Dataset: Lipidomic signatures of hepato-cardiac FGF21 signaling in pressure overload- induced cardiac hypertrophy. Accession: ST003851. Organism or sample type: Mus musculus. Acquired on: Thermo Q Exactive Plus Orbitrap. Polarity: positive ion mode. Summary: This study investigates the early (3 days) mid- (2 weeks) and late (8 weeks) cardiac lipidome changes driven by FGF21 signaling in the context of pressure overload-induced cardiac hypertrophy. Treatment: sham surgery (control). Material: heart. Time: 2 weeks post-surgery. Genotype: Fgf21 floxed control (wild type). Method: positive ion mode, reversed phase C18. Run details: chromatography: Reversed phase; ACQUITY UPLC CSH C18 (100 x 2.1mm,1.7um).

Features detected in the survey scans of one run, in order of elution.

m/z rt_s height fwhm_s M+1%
643.2925 194 2.5e5 4 -
736.4102 194 2.2e5 4 -
736.4459 194 1.8e5 4 -
496.3763 195 8.8e4 5 -
822.5651 196 2.3e5 5 45
440.3579 196 1.4e5 241 -
693.5779 196 1.4e5 4 45
227.2060 196 8.5e4 46 -
486.5034 197 4.8e5 6 37
453.8789 197 7.0e4 5 -
458.4204 197 5.2e5 4 28
820.5493 197 1.8e5 5 51
844.6721 198 8.8e4 4 -
560.4231 199 2.3e5 4 -
756.6196 199 2.2e5 4 -
490.4254 200 1.4e5 6 34
651.6034 200 9.4e4 4 -
312.3255 200 7.6e4 4 -
662.4101 201 1.6e5 3 -
759.5648 202 1.1e6 5 44
550.4830 202 3.2e5 4 29
463.3777 202 2.3e5 5 25
564.4987 202 1.4e5 4 -
468.3895 202 1.1e5 123 -
508.4359 202 8.4e4 3 -
881.5891 202 8.1e4 4 56
195.1227 203 1.6e5 15 -
512.4676 204 8.3e4 5 -
712.5939 205 3.4e5 4 36
576.4186 205 1.4e5 4 -
800.6463 205 1.1e5 5 45
546.4082 206 2.7e5 3 33
584.4527 206 1.8e5 4 -
560.4237 206 1.5e5 3 -
822.5650 208 5.7e5 10 47
458.4205 208 2.3e5 4 -
211.1935 208 2.2e5 47 -
804.5539 208 7.7e4 12 54
820.5492 209 4.5e5 7 49
838.5597 209 2.9e5 9 47
360.2379 209 1.2e5 226 -
749.5459 211 8.9e4 6 -
213.1905 211 7.4e4 46 -
385.2734 211 1.4e6 4 26
884.5439 211 1.1e6 5 55
889.4993 211 3.9e5 5 55
867.5175 211 2.1e5 4 48
912.5752 211 2.1e5 4 56
911.4810 211 1.4e5 5 54
926.5912 211 1.4e5 4 -
968.6376 211 9.9e4 4 -
954.6221 211 8.7e4 4 -
854.4972 211 8.1e4 7 42
849.5066 211 8.1e4 4 -
866.5915 211 7.2e4 25 56
702.2140 212 6.9e5 4 58
580.4338 212 4.6e5 7 31
730.2448 212 1.6e5 4 -
759.5646 212 9.5e4 4 -
497.4675 214 1.8e6 4 30
410.3626 214 1.1e6 4 28
511.4833 214 8.3e5 4 36
455.4205 214 6.7e5 4 26
469.4362 214 3.3e5 4 -
756.6193 214 1.7e5 5 40
774.5645 214 1.6e5 6 53
483.4519 214 1.4e5 4 -
154.1225 214 1.3e5 5 -
606.4494 214 1.1e5 7 -
668.5674 215 5.1e5 4 38
312.3256 215 8.1e4 4 -
484.4361 215 2.6e5 9 32
705.5779 215 1.1e5 4 -
510.4519 216 1.1e5 8 40
772.5489 217 9.2e4 8 52
464.3737 217 8.4e4 21 39
762.5074 217 8.0e4 8 -
778.5023 218 7.3e4 5 -
225.2090 219 2.6e5 47 -
195.1228 219 1.5e5 25 -
478.4258 219 8.5e4 4 -
796.5490 219 8.2e4 6 39
798.5655 219 8.2e4 7 59
456.4565 221 8.6e4 4 -
860.5441 222 1.3e5 5 51
361.2734 222 9.0e4 4 -
712.5941 223 2.0e5 4 39
410.3181 224 2.5e5 4 27
830.4978 224 8.4e4 8 49
624.5420 224 7.5e5 4 36
886.5607 226 1.1e5 5 54
387.2895 226 9.2e4 4 -
473.2649 227 1.9e5 51 34
176.1393 227 8.7e4 51 -
836.5445 229 9.1e5 5 49
470.4207 229 7.9e5 4 28
337.2732 229 7.8e5 6 23
385.2737 229 6.4e5 5 25
841.4999 229 4.4e5 5 52
528.4741 229 3.2e5 4 27
864.5757 229 2.5e5 5 51
819.5180 229 1.9e5 5 43
492.4038 229 1.8e5 6 25
515.4788 229 1.5e5 4 -
863.4817 229 1.5e5 5 49
878.5913 229 1.4e5 4 55
529.4943 229 1.2e5 4 -
514.4585 229 1.1e5 3 -
920.6382 229 9.6e4 3 45
784.5285 229 9.0e4 7 47
270.2426 229 8.2e4 4 -
557.5258 230 2.0e5 4 -
571.5414 230 1.3e5 4 -
801.5072 230 7.5e4 5 -
906.6226 230 7.0e4 5 -
511.4839 232 1.3e5 4 -
521.4318 232 1.7e5 4 35
665.5106 232 1.4e5 5 44
424.3785 232 9.0e4 4 -
826.5390 233 2.6e5 7 53
593.4894 233 8.0e4 4 -
668.5679 234 2.1e5 4 36
580.5155 237 8.7e5 4 35
488.8817 238 7.0e4 3 -
810.5432 241 1.1e5 7 53
962.7402 242 1.2e6 5 59
321.5846 242 4.9e5 5 61
361.2730 242 7.2e4 5 -
838.5597 242 1.1e5 11 50
594.4493 242 8.1e4 8 -
820.5486 243 7.6e4 10 53
878.4947 244 9.6e4 8 51
344.2943 245 2.1e5 5 22
445.3674 245 1.1e5 5 28
856.5126 245 5.0e5 8 51
784.4914 245 1.1e5 7 50
612.1637 245 8.5e4 8 48
336.2596 247 8.4e5 5 64
195.1226 247 1.3e5 9 -
801.5528 248 1.3e5 4 43
829.5839 248 8.7e4 4 76
828.5645 248 8.0e4 4 -
624.5413 248 2.0e5 5 32
470.4721 249 1.1e5 5 -
337.2731 250 7.3e5 5 21
788.5441 250 2.7e5 5 42
793.4998 250 1.9e5 5 46
771.5179 250 8.6e4 5 55
816.5755 250 8.2e4 6 50
815.4816 250 7.1e4 5 46
195.1227 251 1.4e5 4 -
766.4813 251 1.0e5 5 47
882.5284 251 1.6e5 9 54
536.4891 252 8.0e5 4 30
802.5386 255 1.0e6 7 49
852.5540 256 1.6e6 7 52
496.4724 256 2.5e5 5 31
874.5360 256 1.1e5 6 46
195.1226 258 1.5e5 10 -
796.5488 258 1.0e5 7 56
412.3055 260 4.9e5 5 -
832.5123 260 4.8e5 10 48
854.4941 260 9.8e4 10 45
1006.7662 261 1.5e6 5 61
336.2595 261 2.8e5 6 65
623.5033 261 1.3e5 5 44
900.5593 261 1.0e5 4 52
597.4878 261 7.7e4 4 -
850.5957 263 2.4e5 14 50
737.6035 263 3.1e5 5 51
369.3050 263 1.5e5 5 51
752.5225 263 1.2e5 8 48
340.3203 264 4.9e5 5 21
848.5794 264 2.2e5 8 54
866.5905 264 1.5e5 16 56
787.5956 265 2.6e5 5 44
858.5279 265 9.0e4 13 -
580.5142 266 1.5e5 5 36
195.1226 266 1.5e5 18 -
823.6044 267 1.5e6 5 52
412.3054 267 6.8e5 6 52
693.5411 267 4.1e5 5 43
420.2954 267 7.2e4 229 -
850.5354 267 6.1e5 8 51
514.5344 267 5.8e5 8 37
935.5132 267 7.2e4 7 58
776.2324 268 3.7e5 4 64
803.2434 268 9.0e4 4 71
804.2636 268 7.4e4 4 -
760.4916 269 7.6e4 7 -
881.5145 269 7.5e4 5 -
810.5071 270 5.1e5 5 50
618.4649 270 3.3e5 4 40
599.5036 270 2.3e5 5 40
632.4804 270 1.9e5 4 46
876.5597 270 1.4e5 5 53
475.2973 270 9.5e4 4 -
859.5320 270 8.8e4 10 50
576.4183 270 7.5e4 5 -
198.1488 270 7.1e4 254 -
